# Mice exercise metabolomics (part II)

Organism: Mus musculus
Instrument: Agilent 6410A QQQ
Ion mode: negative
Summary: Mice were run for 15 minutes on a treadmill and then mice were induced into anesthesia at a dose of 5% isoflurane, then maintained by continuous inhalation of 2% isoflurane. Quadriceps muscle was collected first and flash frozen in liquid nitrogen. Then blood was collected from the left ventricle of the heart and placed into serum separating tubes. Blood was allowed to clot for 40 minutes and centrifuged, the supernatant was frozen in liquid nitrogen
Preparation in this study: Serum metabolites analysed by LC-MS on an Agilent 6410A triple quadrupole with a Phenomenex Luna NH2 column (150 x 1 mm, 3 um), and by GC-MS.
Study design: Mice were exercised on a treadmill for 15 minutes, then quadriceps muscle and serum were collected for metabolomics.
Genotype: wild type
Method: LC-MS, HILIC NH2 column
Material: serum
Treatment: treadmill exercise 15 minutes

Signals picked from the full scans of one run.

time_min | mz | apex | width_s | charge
18.67 | 294.996 | 1.8e4 | 12 | 1
18.67 | 116.028 | 5.3e3 | 10 | -
18.68 | 293.999 | 4.4e3 | 13 | -
18.80 | 129.021 | 1.4e4 | 8 | 1
18.80 | 173.011 | 9.9e3 | 18 | -
18.80 | 85.032 | 4.4e3 | 10 | -
18.92 | 247.044 | 5.9e3 | 15 | -
18.95 | 232.926 | 1.4e4 | 14 | -
18.95 | 286.913 | 7.2e3 | 15 | -
18.97 | 208.936 | 9.3e3 | 15 | -
19.18 | 207.071 | 4.2e3 | 19 | -
19.28 | 247.044 | 6.2e3 | 40 | -
19.42 | 191.024 | 1.3e4 | 9 | -
19.45 | 426.025 | 1.3e5 | 8 | 1
19.45 | 463.981 | 1.7e4 | 7 | 1
19.45 | 448.007 | 6.7e3 | 7 | 1
19.45 | 306.081 | 4.5e3 | 10 | 1
19.47 | 463.979 | 1.6e4 | 10 | 1
19.47 | 306.078 | 4.6e3 | 17 | 1
19.52 | 172.963 | 1.0e4 | 9 | -
19.88 | 247.044 | 5.1e3 | 46 | -
20.23 | 210.933 | 6.1e3 | 69 | -
20.38 | 175.043 | 7.3e3 | 7 | -
20.38 | 210.932 | 5.7e3 | 9 | 1
20.45 | 207.070 | 4.4e3 | 7 | 1
20.48 | 172.961 | 1.4e4 | 102 | -
20.52 | 232.927 | 2.1e4 | 103 | -
20.62 | 210.934 | 6.8e3 | 96 | -
20.70 | 288.912 | 6.1e3 | 62 | -
20.80 | 207.072 | 4.8e3 | 85 | -
21.10 | 208.937 | 1.4e4 | 269 | -
21.18 | 258.924 | 4.8e3 | 70 | -
21.46 | 286.915 | 1.3e4 | 294 | -
21.51 | 232.928 | 2.0e4 | 188 | -
21.58 | 258.926 | 5.0e3 | 9 | -
21.76 | 207.072 | 4.7e3 | 60 | -
21.90 | 154.950 | 8.3e3 | 176 | -
22.06 | 210.934 | 6.3e3 | 37 | -
22.40 | 258.925 | 5.8e3 | 56 | -
22.98 | 175.046 | 9.4e3 | 245 | -
23.05 | 154.950 | 1.0e4 | 87 | 1
23.28 | 312.911 | 4.1e3 | 55 | -
23.31 | 172.961 | 2.0e4 | 160 | -
23.33 | 210.934 | 5.9e3 | 56 | -
23.40 | 336.901 | 6.2e3 | 46 | -
23.41 | 286.919 | 9.2e3 | 7 | -
23.41 | 336.902 | 6.7e3 | 37 | -
23.45 | 258.927 | 7.0e3 | 7 | -
23.48 | 207.073 | 6.0e3 | 78 | -
23.61 | 175.049 | 9.7e3 | 19 | -
23.63 | 172.963 | 1.9e4 | 19 | -
23.71 | 957.970 | 8.0e3 | 114 | -
23.80 | 312.912 | 4.2e3 | 39 | -
23.81 | 210.934 | 5.6e3 | 19 | -
23.86 | 258.924 | 7.1e3 | 80 | -
23.88 | 288.913 | 4.7e3 | 28 | 1
23.91 | 172.961 | 2.0e4 | 16 | 1
23.93 | 154.950 | 1.1e4 | 23 | -
23.93 | 175.046 | 9.5e3 | 17 | -
23.96 | 980.017 | 6.3e4 | 294 | 1
23.96 | 955.972 | 2.4e4 | 220 | 1
23.96 | 966.001 | 8.8e3 | 115 | -
23.98 | 996.011 | 5.3e3 | 294 | 1
24.18 | 210.936 | 5.9e3 | 45 | -
24.38 | 208.942 | 1.3e4 | 10 | -
24.41 | 208.938 | 1.2e4 | 47 | -
24.41 | 286.914 | 1.0e4 | 10 | -
24.50 | 286.917 | 1.0e4 | 33 | -
24.53 | 232.929 | 1.9e4 | 33 | -
24.55 | 336.902 | 6.9e3 | 33 | -
24.58 | 172.961 | 2.1e4 | 38 | -
24.71 | 336.900 | 6.7e3 | 4 | -
24.78 | 172.965 | 2.1e4 | 6 | -
24.83 | 288.912 | 4.7e3 | 6 | 1
24.85 | 312.912 | 4.6e3 | 45 | -
24.90 | 172.960 | 2.0e4 | 6 | -
24.95 | 208.942 | 1.3e4 | 7 | -
24.96 | 258.929 | 7.3e3 | 7 | -
24.96 | 210.939 | 5.7e3 | 7 | -
25.20 | 154.950 | 1.2e4 | 78 | -
25.26 | 288.913 | 5.0e3 | 54 | -
25.48 | 336.902 | 7.1e3 | 124 | -
25.48 | 210.934 | 6.0e3 | 67 | -
25.58 | 312.911 | 4.7e3 | 64 | -
25.65 | 208.938 | 1.4e4 | 69 | -
25.66 | 207.072 | 6.6e3 | 50 | -
25.68 | 258.924 | 8.0e3 | 59 | -
25.81 | 966.001 | 6.5e3 | 183 | -
25.85 | 154.953 | 1.2e4 | 8 | -
25.95 | 286.915 | 1.1e4 | 78 | -
26.01 | 172.961 | 2.1e4 | 69 | 1
26.06 | 175.046 | 1.1e4 | 121 | -
26.06 | 207.071 | 6.2e3 | 9 | 1
26.06 | 312.909 | 4.5e3 | 9 | -
26.08 | 258.922 | 7.5e3 | 9 | -
26.15 | 286.918 | 1.0e4 | 12 | 1
26.16 | 172.965 | 2.1e4 | 9 | -
26.16 | 232.931 | 1.9e4 | 9 | -
26.16 | 208.941 | 1.4e4 | 9 | -
26.16 | 175.050 | 1.1e4 | 12 | -
